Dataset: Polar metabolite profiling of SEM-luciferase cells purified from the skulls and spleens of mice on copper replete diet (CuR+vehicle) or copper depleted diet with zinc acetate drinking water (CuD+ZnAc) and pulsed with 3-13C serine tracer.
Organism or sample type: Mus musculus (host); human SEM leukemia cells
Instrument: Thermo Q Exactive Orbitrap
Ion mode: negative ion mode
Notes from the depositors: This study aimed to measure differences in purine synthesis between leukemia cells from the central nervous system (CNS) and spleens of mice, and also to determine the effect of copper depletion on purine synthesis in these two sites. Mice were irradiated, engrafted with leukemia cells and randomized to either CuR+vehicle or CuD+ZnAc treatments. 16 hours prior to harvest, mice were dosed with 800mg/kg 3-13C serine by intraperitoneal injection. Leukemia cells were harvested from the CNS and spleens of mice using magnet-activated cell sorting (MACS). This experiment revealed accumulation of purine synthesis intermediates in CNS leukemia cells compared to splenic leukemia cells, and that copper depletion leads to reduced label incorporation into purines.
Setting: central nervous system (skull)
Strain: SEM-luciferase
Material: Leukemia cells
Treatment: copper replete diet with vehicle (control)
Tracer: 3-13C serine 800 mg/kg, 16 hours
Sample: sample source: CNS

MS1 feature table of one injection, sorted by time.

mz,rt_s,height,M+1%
399.044,583,9.8e5,-
228.997,583,6.2e5,-
728.055,583,5.8e5,-
381.050,583,4.7e5,-
542.010,583,4.5e5,-
333.020,583,4.0e5,-
285.026,583,3.5e5,-
238.987,583,3.2e5,-
171.030,583,3.2e5,-
379.009,584,3.9e6,-
759.030,584,3.3e6,17
400.992,584,2.0e6,-
900.048,584,1.5e6,-
415.039,584,8.7e5,-
727.060,584,5.9e5,-
397.966,584,5.9e5,-
403.557,584,5.6e5,-
201.052,584,5.4e5,-
428.059,584,5.3e5,-
114.020,584,5.2e5,-
421.056,584,4.4e5,-
562.077,584,4.3e5,-
347.059,584,3.7e5,-
223.025,584,3.4e5,-
225.041,584,2.7e5,-
156.996,584,2.6e5,-
335.044,584,2.6e5,-
259.971,585,4.3e6,-
476.987,585,3.1e6,-
857.008,585,2.1e6,-
424.043,585,1.7e6,-
307.008,585,1.6e6,-
498.968,585,9.1e5,-
602.989,585,7.2e5,-
426.059,585,6.8e5,-
196.062,585,4.8e5,-
141.020,585,4.3e5,-
351.094,585,4.2e5,-
521.060,585,4.2e5,-
374.043,585,3.6e5,-
365.055,585,3.5e5,-
201.041,585,2.6e5,-
422.028,586,3.2e6,-
304.993,586,1.7e6,-
954.986,586,1.5e6,-
229.013,586,1.3e6,-
245.008,586,6.5e5,-
453.995,586,5.7e5,-
519.033,586,5.6e5,-
542.994,586,5.5e5,-
153.991,586,5.1e5,-
455.087,586,4.9e5,-
83.025,586,4.4e5,-
378.038,586,4.2e5,-
505.066,586,3.9e5,-
326.975,586,3.5e5,-
163.062,586,3.1e5,-
182.994,586,3.1e5,-
247.047,586,2.5e5,-
210.983,586,2.4e5,-
574.965,588,3.9e6,9
288.998,588,3.0e6,-
357.949,588,2.9e6,-
813.964,588,2.8e6,-
273.002,588,1.5e6,-
291.084,588,1.1e6,-
219.063,588,5.4e5,-
140.036,588,5.4e5,-
596.946,588,5.0e5,-
326.990,588,5.0e5,-
737.966,588,4.8e5,-
154.004,588,4.7e5,-
279.940,588,4.4e5,-
684.017,588,4.1e5,-
184.062,588,3.5e5,-
129.031,588,3.1e5,-
125.901,588,2.2e5,-
672.942,589,4.2e6,9
277.944,589,3.1e6,-
770.922,589,1.8e6,-
911.942,589,1.3e6,-
455.926,589,1.2e6,-
694.926,589,8.6e5,-
294.929,589,5.0e5,-
185.010,589,4.9e5,-
153.020,589,4.2e5,-
140.977,589,4.0e5,-
152.996,589,2.6e5,-
421.007,589,2.6e5,-
158.926,590,3.6e6,-
531.921,590,3.4e6,-
96.967,590,1.3e6,-
524.001,590,6.6e5,-
553.904,590,6.0e5,-
463.065,590,5.9e5,-
868.898,590,4.6e5,-
792.902,590,4.5e5,-
246.074,590,3.6e5,-
623.922,590,3.2e5,-
276.085,590,2.7e5,-
